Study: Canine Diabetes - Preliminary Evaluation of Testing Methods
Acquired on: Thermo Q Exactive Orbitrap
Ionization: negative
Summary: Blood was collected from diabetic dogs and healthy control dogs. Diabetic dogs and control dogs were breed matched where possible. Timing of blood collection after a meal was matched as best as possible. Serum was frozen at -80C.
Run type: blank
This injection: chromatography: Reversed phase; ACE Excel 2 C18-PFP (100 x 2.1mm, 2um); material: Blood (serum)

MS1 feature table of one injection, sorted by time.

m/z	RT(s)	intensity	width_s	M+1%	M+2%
148.0516	836	5.2e4	10	-	-
123.0564	836	4.3e4	2	-	-
186.0783	836	3.1e4	2	-	-
98.9389	836	1.8e5	37	-	-
117.0589	836	3.8e4	2	-	-
116.7956	837	6.5e4	2	-	-
236.0927	837	4.4e4	2	-	-
271.2279	837	4.2e4	3	21	-
99.9254	838	2.7e5	5	-	-
158.9408	838	5.2e4	74	-	-
871.5517	838	4.1e4	48	-	-
257.1310	839	4.3e4	2	-	-
267.1600	839	3.1e4	2	-	-
133.0519	839	4.8e4	12	-	-
117.0607	839	6.2e4	2	-	-
149.0467	839	4.0e4	5	-	-
118.0409	839	5.0e4	11	-	-
143.0361	839	3.2e4	3	-	-
116.7982	840	4.5e4	2	-	-
205.9662	840	5.6e4	9	-	-
291.1601	841	7.5e4	3	-	-
116.9616	841	1.1e5	17	-	-
132.0565	841	6.0e4	3	-	-
83.9301	841	3.4e4	27	-	-
98.9389	842	1.9e5	3	-	-
116.7952	842	6.2e4	2	-	-
130.9360	842	5.0e4	103	-	-
171.0672	843	3.4e4	6	-	-
117.0609	845	9.0e4	2	-	-
116.7981	846	6.5e4	2	-	-
98.9389	846	1.9e5	5	-	-
212.9107	846	1.1e5	106	-	-
872.5613	847	3.2e4	4	-	-
247.1701	847	5.6e4	2	-	-
299.2589	847	9.2e4	3	20	-
122.0360	848	9.6e4	5	-	-
136.0514	848	8.4e4	5	-	-
163.0625	848	7.8e4	5	-	-
205.9662	848	5.8e4	2	-	-
121.0520	848	5.4e4	3	-	-
118.0409	848	5.1e4	6	-	-
149.0467	848	5.0e4	3	-	-
138.0671	848	3.6e4	4	-	-
150.0671	848	3.4e4	5	-	-
108.0202	848	3.3e4	2	-	-
203.9387	848	3.3e4	3	-	-
82.9535	848	4.4e4	8	-	-
125.8999	848	3.3e4	4	-	-
361.2051	849	1.5e5	2	-	-
120.9965	849	8.9e4	2	-	-
132.0565	849	5.6e4	3	-	-
143.0362	849	3.3e4	13	-	-
159.0673	849	3.1e4	4	-	-
148.0516	849	5.6e4	3	-	-
171.0671	849	3.9e4	3	-	-
102.9329	850	1.9e5	141	-	-
112.9986	850	1.4e5	4	-	-
116.9613	850	1.2e5	5	-	-
257.8580	850	5.4e4	105	-	-
116.7960	850	4.3e4	1	-	-
159.9391	851	1.8e5	147	-	-
271.2278	851	7.9e4	3	22	-
153.8685	852	1.3e5	170	-	-
90.9807	852	3.3e4	20	-	-
117.0601	852	8.8e4	1	-	-
116.7951	852	7.1e4	1	-	-
159.0672	853	3.2e4	1	-	-
96.9693	853	7.9e4	2	-	-
161.9353	853	1.1e5	147	-	-
162.9309	854	1.4e5	166	-	-
128.8814	854	3.9e4	17	-	-
896.5621	854	4.4e4	67	-	-
747.5580	854	3.2e4	28	-	-
121.0520	855	5.9e4	3	-	-
123.0563	855	5.8e4	2	-	-
138.0672	855	3.7e4	2	-	-
299.2590	855	2.3e5	2	20	-
239.0592	855	4.6e4	20	-	-
293.1787	856	1.5e5	11	-	-
82.9535	856	4.4e4	2	-	-
199.8508	857	9.9e4	126	-	-
294.1818	857	3.4e4	5	-	-
138.0672	857	3.1e4	2	-	-
794.5373	857	3.1e4	6	23	-
108.0203	857	3.2e4	2	-	-
117.0603	857	7.9e4	3	-	-
116.7953	858	5.3e4	3	-	-
325.1840	858	2.4e5	32	-	-
82.9535	858	4.2e4	2	-	-
128.9285	858	4.1e4	63	-	-
99.9254	859	3.0e5	18	-	-
90.9331	859	8.0e4	91	-	-
112.9986	859	1.2e5	4	-	-
326.1873	859	5.1e4	30	-	-
595.4937	859	3.8e4	4	-	-
82.9535	860	3.6e4	1	-	-
149.0466	860	3.9e4	1	-	-
299.2589	860	1.9e5	2	21	-
90.9812	860	3.1e4	4	-	-
894.5481	861	1.3e5	122	-	-
